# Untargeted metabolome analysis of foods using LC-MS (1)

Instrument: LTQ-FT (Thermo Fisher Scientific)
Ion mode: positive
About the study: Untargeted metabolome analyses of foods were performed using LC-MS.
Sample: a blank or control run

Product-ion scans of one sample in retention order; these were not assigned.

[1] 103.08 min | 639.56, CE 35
mz,intensity
389.31,100
371.26,77
369.35,50
215.01,38
621.63,34
407.28,29
353.22,20
251.12,18
506.54,17
489.56,17

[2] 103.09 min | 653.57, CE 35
mz,intensity
635.68,100
383.47,60
389.30,49
298.90,19
467.79,17
323.23,17
525.36,16
340.99,14
313.41,13
609.94,12

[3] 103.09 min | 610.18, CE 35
mz,intensity
354.94,100
591.58,44
355.55,16
395.08,14
201.23,13
561.30,12
267.16,11
303.11,10
424.16,9
370.93,9

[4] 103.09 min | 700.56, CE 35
mz,intensity
682.73,100
309.15,59
683.59,57
433.26,52
395.20,40
287.06,34
521.55,32
681.87,30
400.99,29
491.19,29

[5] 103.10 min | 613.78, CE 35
mz,intensity
595.90,100
359.24,66
479.33,65
529.31,56
571.43,53
374.97,49
568.17,44
357.20,36
399.18,34
596.63,33

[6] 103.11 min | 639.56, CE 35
mz,intensity
389.18,100
621.69,85
608.15,57
590.41,39
369.26,32
387.06,28
371.29,25
253.33,21
557.35,20
407.02,20

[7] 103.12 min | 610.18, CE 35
mz,intensity
355.09,100
591.31,31
267.02,18
579.36,17
281.13,17
592.08,14
577.30,7
592.89,7
465.53,4
568.94,4

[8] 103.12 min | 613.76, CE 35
mz,intensity
595.56,100
596.36,72
455.76,52
412.22,38
293.21,35
285.44,24
288.89,23
354.88,21
509.35,20
358.28,20

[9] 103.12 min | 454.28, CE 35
mz,intensity
436.31,100
437.30,33
435.33,22
423.42,19
353.41,19
409.38,18
187.07,16
422.53,13
408.40,12
369.42,12

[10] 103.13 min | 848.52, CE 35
mz,intensity
831.42,100
848.86,98
830.81,71
721.81,35
816.76,32
455.38,23
753.77,22
803.45,19
595.66,19
720.03,19

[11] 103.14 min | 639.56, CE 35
mz,intensity
389.23,100
621.34,36
538.40,32
368.91,31
604.78,28
622.04,26
572.39,23
214.68,21
371.41,21
383.30,20

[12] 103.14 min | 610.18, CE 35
mz,intensity
355.10,100
591.71,22
267.16,9
592.71,8
561.45,7
551.47,7
280.81,6
480.24,5
221.07,5
560.36,5

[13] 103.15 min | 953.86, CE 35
mz,intensity
936.62,100
937.90,73
935.06,33
448.18,23
329.03,18
684.25,14
432.23,14
699.72,9
829.54,9
889.22,6

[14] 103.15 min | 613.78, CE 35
mz,intensity
596.17,100
357.25,50
355.02,49
348.55,38
355.99,34
463.47,31
493.68,29
375.09,24
564.60,23
314.15,22

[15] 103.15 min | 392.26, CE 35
mz,intensity
343.16,100
360.86,84
144.94,57
324.84,56
291.32,52
288.70,44
373.81,43
374.75,36
279.10,32
178.93,30

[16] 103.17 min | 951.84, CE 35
mz,intensity
938.14,100
937.32,78
936.22,65
832.14,49
698.25,36
894.15,35
860.82,27
873.59,23
794.97,17
432.04,15

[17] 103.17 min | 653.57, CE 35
mz,intensity
384.37,100
623.13,61
636.66,57
324.38,47
383.63,40
552.84,38
381.18,28
405.26,27
331.58,25
327.27,23

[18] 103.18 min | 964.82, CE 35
mz,intensity
946.72,100
459.54,57
882.76,52
752.94,39
963.25,35
947.52,31
922.22,26
442.82,22
343.35,14

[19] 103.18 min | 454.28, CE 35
mz,intensity
436.48,100
423.25,64
151.18,56
422.18,38
435.46,37
378.91,26
332.35,23
179.21,23
202.91,21
416.43,20

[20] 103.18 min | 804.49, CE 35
mz,intensity
787.37,100
501.36,37
683.37,35
397.08,15
353.31,9
595.28,9
251.20,9
746.88,8
652.65,8
617.75,6

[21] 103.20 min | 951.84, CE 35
mz,intensity
936.69,100
937.53,73
551.72,73
938.16,56
868.76,29
935.70,29
677.44,23
728.55,18
458.86,16
853.13,15

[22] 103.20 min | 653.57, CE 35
mz,intensity
636.55,100
619.35,35
383.28,29
353.37,26
605.26,25
339.01,22
355.32,19
257.99,18
573.56,18
637.38,17

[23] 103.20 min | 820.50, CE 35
mz,intensity
803.22,100
715.16,66
699.17,59
595.50,46
730.76,35
610.20,24
567.25,24
534.03,24
472.81,23
329.30,15

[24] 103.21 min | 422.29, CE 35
mz,intensity
391.27,100
337.20,96
404.15,73
265.21,71
263.35,65
377.10,55
355.52,52
236.39,46
373.10,43
229.29,35

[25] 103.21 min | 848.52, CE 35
mz,intensity
637.03,100
730.00,81
726.85,46
461.04,35
831.13,33
787.94,33
281.36,31
388.43,21
801.89,19
751.36,18

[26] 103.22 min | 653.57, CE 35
mz,intensity
637.27,100
619.36,38
355.42,29
545.02,28
424.51,28
229.29,26
499.10,24
401.44,24
636.57,21
431.30,20

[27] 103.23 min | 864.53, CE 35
mz,intensity
847.28,100
743.18,37
251.46,19
329.41,15
803.17,11
789.75,11
784.77,9
542.67,9
621.73,8
611.50,8

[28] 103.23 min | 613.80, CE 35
mz,intensity
596.13,100
372.72,77
409.60,59
407.78,43
576.16,38
479.12,38
504.48,37
550.24,36
577.86,33
359.28,30

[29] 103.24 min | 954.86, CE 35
mz,intensity
936.42,100
767.48,51
609.24,43
705.79,42
721.17,40
431.21,36
536.56,35
563.55,32
312.43,23
895.17,20

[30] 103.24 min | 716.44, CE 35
mz,intensity
699.32,100
697.54,32
341.37,22
680.13,20
517.72,18
657.79,13
640.48,13
549.81,12
267.17,10
297.30,10

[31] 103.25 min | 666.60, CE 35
mz,intensity
551.72,100
428.94,79
585.18,70
650.89,69
182.98,47
577.08,43
622.56,41
352.81,39
311.56,33
337.24,27

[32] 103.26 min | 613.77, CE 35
mz,intensity
596.34,100
564.42,61
358.41,48
479.32,43
595.50,41
401.81,31
426.22,27
362.87,25
371.93,20
346.33,17

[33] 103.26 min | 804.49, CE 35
mz,intensity
787.27,100
786.51,74
717.13,23
611.56,21
768.36,19
741.66,15
756.97,15
785.69,14
699.33,14
737.90,13

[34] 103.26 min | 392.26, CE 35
mz,intensity
361.40,100
138.94,92
342.34,89
167.24,68
208.99,66
337.12,61
356.28,58
343.21,42
123.19,35
374.03,35

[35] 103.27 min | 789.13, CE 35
mz,intensity
771.05,100
771.80,81
315.33,42
503.17,34
298.45,34
483.67,31
710.92,30
323.29,26
631.09,24
577.57,23

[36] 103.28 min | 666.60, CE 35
mz,intensity
358.52,100
590.08,68
602.39,56
659.32,56
198.97,53
494.12,46
612.06,44
311.31,35
625.65,32
381.31,30

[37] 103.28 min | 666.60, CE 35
mz,intensity
618.78,100
649.27,98
611.68,80
467.45,71
482.05,55
359.34,44
603.77,40
196.68,36
397.31,35
538.36,34

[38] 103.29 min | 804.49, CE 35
mz,intensity
787.28,100
527.36,14
683.47,10
505.31,9
417.10,8
787.92,7
489.16,7
595.68,7
655.67,7
470.48,6

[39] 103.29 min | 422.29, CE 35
mz,intensity
391.28,100
337.42,67
404.40,54
373.32,40
355.17,37
221.23,35
403.73,26
329.14,24
297.54,21
315.00,20

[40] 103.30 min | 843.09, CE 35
mz,intensity
541.48,100
739.64,71
601.54,43
708.58,39
701.66,32
400.23,27

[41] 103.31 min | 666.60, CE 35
mz,intensity
630.29,100
419.16,88
207.31,74
648.16,43

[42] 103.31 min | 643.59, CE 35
mz,intensity
508.20,100
612.17,58
625.71,57
626.47,31
597.36,30
445.81,27
409.42,26
607.50,21
431.68,20
300.30,18

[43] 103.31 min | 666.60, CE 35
mz,intensity
621.82,100
405.60,67
479.20,51
625.78,51
618.31,51
579.28,46
607.50,26
636.11,25
373.16,23
470.09,20

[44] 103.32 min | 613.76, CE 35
mz,intensity
465.77,100
582.01,67
450.52,62
531.77,51
572.49,45
457.38,40
396.21,36
337.31,32
270.08,32
292.71,30

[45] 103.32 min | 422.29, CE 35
mz,intensity
337.21,100
404.16,78
265.18,59
355.26,56
391.20,54
299.13,47
195.14,44
279.45,42
251.15,40
357.36,37

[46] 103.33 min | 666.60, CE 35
mz,intensity
599.15,100
431.01,54
630.99,45
495.20,43
476.11,38
292.32,36
649.53,36
617.73,23
563.35,21
428.27,21

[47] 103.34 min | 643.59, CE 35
mz,intensity
643.35,100
626.55,62
389.01,50
492.41,49
489.56,47
585.72,40
468.60,38
573.50,29
306.45,29
594.16,27

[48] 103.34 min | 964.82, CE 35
mz,intensity
863.55,100
705.56,85
725.66,72
964.75,56
872.62,48
794.09,46
552.42,41
762.77,30

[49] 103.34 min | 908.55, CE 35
mz,intensity
891.28,100
787.39,42
713.71,25
329.38,22
759.24,18
477.05,15
744.23,14
551.50,12
737.42,10
704.39,10

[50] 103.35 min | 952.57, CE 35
mz,intensity
797.83,100
356.32,29
614.38,28
709.38,27
863.64,26
434.68,25
891.20,19
936.01,16
388.31,16
521.03,15

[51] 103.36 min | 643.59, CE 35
mz,intensity
612.36,100
626.73,87
507.17,42
576.86,35
314.23,33
594.10,30
643.80,30
368.21,25
287.28,21
569.52,20

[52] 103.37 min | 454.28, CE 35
mz,intensity
436.56,100
205.21,44
405.16,42
408.31,29
423.28,26
422.63,22
435.91,22
393.96,22
319.90,22
296.25,20

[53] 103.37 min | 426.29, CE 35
mz,intensity
255.30,100
408.41,69
390.43,52
297.01,47
409.29,46
362.78,34
359.03,28
312.21,27
395.22,24
381.18,21

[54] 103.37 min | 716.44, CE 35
mz,intensity
699.53,100
595.18,56
551.44,54
252.28,46
553.40,42
628.42,37
417.15,32
437.62,28
629.42,26
304.98,22

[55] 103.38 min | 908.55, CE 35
mz,intensity
890.97,100
862.53,84
599.66,68
889.52,57
787.42,57
311.16,55
477.52,54
655.84,49
699.66,41
769.16,39

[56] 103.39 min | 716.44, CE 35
mz,intensity
699.40,100
649.64,12
567.27,12
503.44,10
684.04,10
353.40,10
323.17,9
299.43,6
667.08,6
680.56,5

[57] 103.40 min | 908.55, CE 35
mz,intensity
786.81,100
306.42,66
694.45,58
908.73,53
562.24,51
787.46,46
521.25,37
891.47,35
759.04,28
803.80,26

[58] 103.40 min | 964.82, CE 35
mz,intensity
887.89,100
947.45,100
773.72,76
557.07,68
662.15,37
609.71,37
634.62,37
946.26,33
669.29,28
494.43,24

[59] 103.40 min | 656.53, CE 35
mz,intensity
639.26,100
607.26,33
447.10,30
465.20,16
625.17,15
333.49,15
549.51,15
620.51,14
331.31,13
307.74,12

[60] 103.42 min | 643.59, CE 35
mz,intensity
559.73,100
626.89,93
313.25,40
615.20,35
582.33,22
595.16,21
580.87,19
333.37,19
324.51,18
286.49,15

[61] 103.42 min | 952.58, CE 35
mz,intensity
934.99,100
935.87,43
653.35,34
830.69,27
743.14,20
327.42,20
899.56,16
831.34,15
893.99,13
701.67,11

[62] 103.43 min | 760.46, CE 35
mz,intensity
743.36,100
572.31,28
711.40,21
724.15,20
506.19,16
760.76,15
505.19,14
453.68,13
265.38,11
416.91,11

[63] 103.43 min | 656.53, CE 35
mz,intensity
607.40,100
612.35,58
639.22,55
505.12,28
532.81,28
511.13,22
301.04,20
624.96,17
325.07,17
621.17,16

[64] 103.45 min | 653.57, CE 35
mz,intensity
599.43,100
636.39,93
622.76,69
610.06,66
360.28,55
187.10,51
323.59,40
646.44,40
635.51,38
604.75,26

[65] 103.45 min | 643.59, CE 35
mz,intensity
523.16,100
595.72,84
357.18,75
594.89,65
535.34,55
335.98,41
626.33,35
579.27,34
509.40,33
213.32,31

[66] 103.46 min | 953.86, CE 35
mz,intensity
742.04,100
610.22,73
936.37,65
353.24,46
832.44,40
788.20,37
938.06,33
462.85,26
937.36,26
560.32,24

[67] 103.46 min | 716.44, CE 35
mz,intensity
699.23,100
595.49,29
549.03,20
602.32,18
499.65,17
697.98,15
655.05,15
648.47,13
368.25,12
567.41,12

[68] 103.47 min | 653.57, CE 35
mz,intensity
604.57,100
635.53,93
622.19,49
383.50,47
401.41,43
393.66,39
229.15,30
305.48,28
333.38,28
570.93,27

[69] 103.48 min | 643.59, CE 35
mz,intensity
627.11,100
523.18,64
431.29,46
267.39,41
429.47,38
394.09,34
220.97,34
639.82,28
535.32,24
565.06,17

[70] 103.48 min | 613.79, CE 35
mz,intensity
546.71,100
595.58,65
271.28,49
578.69,46
596.68,38
537.92,38
479.15,38
461.57,37
287.29,25
542.77,21

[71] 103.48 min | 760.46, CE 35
mz,intensity
743.16,100
611.23,49
714.26,17
760.20,15
280.15,13
269.27,12
469.28,11
419.41,11
693.47,9
724.64,8

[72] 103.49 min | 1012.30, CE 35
mz,intensity
503.91,100
558.47,33
952.85,21
915.46,14
797.98,14
340.98,14
804.74,12
923.96,11
682.96,6

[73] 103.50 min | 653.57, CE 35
mz,intensity
383.42,100
635.47,98
328.81,94
548.63,57
389.39,51
309.35,44
355.39,42
583.35,39
402.35,34
604.15,34

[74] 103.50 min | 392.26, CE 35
mz,intensity
343.25,100
375.20,85
341.24,57
262.02,41
360.56,38
150.11,34
331.64,29
132.83,28
149.24,20
373.68,20

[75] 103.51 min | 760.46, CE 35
mz,intensity
743.40,100
674.90,69
242.84,33
393.12,32
237.13,28
729.22,25
760.76,24
503.35,23
441.17,22
689.65,17

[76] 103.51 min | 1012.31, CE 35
mz,intensity
1011.94,100
729.58,94
685.66,71
629.06,60
682.54,48
589.69,43
633.65,41
680.07,32
761.87,20

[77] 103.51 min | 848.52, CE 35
mz,intensity
727.47,100
831.34,96
759.90,62
787.95,50
788.87,44
311.22,42
555.44,30
651.42,30
699.77,24
632.53,23

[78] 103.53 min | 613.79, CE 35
mz,intensity
374.91,100
564.54,61
595.46,57
333.36,53
577.38,53
596.40,51
345.92,35
409.38,33
593.70,30
357.89,29

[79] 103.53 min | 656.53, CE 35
mz,intensity
639.18,100
301.55,37
589.28,24
620.92,20
613.83,19
388.94,17
570.70,17
313.31,16
607.73,16
489.29,14

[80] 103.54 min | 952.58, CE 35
mz,intensity
935.23,100
936.18,28
824.79,26
459.57,25
796.41,17
424.57,16
477.17,10
329.29,7
920.63,5
831.34,5

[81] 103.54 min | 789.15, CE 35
mz,intensity
771.59,100
703.77,28
729.74,27
757.08,23
300.15,23
683.57,22
739.55,20
772.26,20
727.92,19
425.48,15

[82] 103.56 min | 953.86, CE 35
mz,intensity
936.26,100
368.93,38
835.65,29
793.47,25
649.15,21
600.83,19
426.92,19
638.38,19
647.12,17
512.18,15

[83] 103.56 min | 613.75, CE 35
mz,intensity
596.41,100
451.35,32
355.22,31
286.78,25
564.20,19
546.74,16
307.45,16
267.20,16
324.12,15
581.53,13

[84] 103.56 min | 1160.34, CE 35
mz,intensity
1045.92,100
1128.13,96
624.06,79
533.33,57
1141.91,57

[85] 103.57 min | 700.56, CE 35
mz,intensity
656.33,100
393.66,68
683.43,64
332.51,63
335.21,60
655.60,51
385.25,48
642.48,38
433.25,19
240.54,18

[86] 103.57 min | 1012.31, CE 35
mz,intensity
994.56,100
996.09,56
941.69,54
383.03,53
757.25,50
853.97,50
929.48,49
435.46,39
996.87,38
742.96,36

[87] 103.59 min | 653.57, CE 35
mz,intensity
637.34,100
255.06,40
587.34,36
636.54,31
383.43,26
384.44,24
426.09,22
341.10,22
540.84,21
278.70,20

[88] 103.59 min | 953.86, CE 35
mz,intensity
936.82,100
831.42,50
832.31,40
925.01,36
802.05,32
484.32,31
840.28,28
511.72,26
639.72,25
953.96,14

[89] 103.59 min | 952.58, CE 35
mz,intensity
934.98,100
831.32,95
935.78,76
735.64,43
295.38,40
787.36,37
477.54,25
516.42,17
433.50,16
863.76,16

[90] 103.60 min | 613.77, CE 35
mz,intensity
596.21,100
568.32,53
464.40,39
299.28,38
300.00,31
581.52,30
565.60,29
582.49,28
418.06,28
456.74,28

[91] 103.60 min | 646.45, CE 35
mz,intensity
587.20,100
469.48,96
629.61,94
341.22,92
579.40,72
569.25,69
646.76,63
383.29,57
628.44,52
610.79,46

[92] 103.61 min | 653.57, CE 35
mz,intensity
636.68,100
623.11,97
605.23,90
402.46,85
475.41,71
637.44,68
331.18,66
360.85,63
215.08,59
626.64,50

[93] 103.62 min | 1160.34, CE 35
mz,intensity
1107.12,100
1020.06,14

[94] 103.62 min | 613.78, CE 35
mz,intensity
465.59,100
564.38,69
479.13,66
378.41,56
596.26,55
314.70,52
345.93,52
579.80,50
595.21,47
329.15,47

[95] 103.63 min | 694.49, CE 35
mz,intensity
663.41,100
606.08,8
645.12,6
429.48,5
659.35,5
607.39,4
233.15,4

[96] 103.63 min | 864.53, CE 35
mz,intensity
743.33,100
847.29,78
373.12,58
832.12,48
502.56,35
568.84,29
769.36,24
818.78,23
674.40,20
477.53,19

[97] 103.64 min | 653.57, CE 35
mz,intensity
383.12,100
269.10,79
541.83,65
215.20,60
594.72,57
305.19,56
587.14,51
557.48,49
435.10,46
333.46,46

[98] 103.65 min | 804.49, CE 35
mz,intensity
787.40,100
683.18,38
756.06,18
699.74,17
595.42,15
767.82,13
353.09,12
754.62,12
488.90,11
375.59,10

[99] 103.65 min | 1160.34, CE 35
mz,intensity
821.36,100
371.15,52
491.47,48
1160.22,36
993.09,16

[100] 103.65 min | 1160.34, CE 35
mz,intensity
1112.47,100
355.24,45
1143.30,39
907.99,38
503.25,33
428.72,27
1098.10,21
509.55,16
1076.89,15
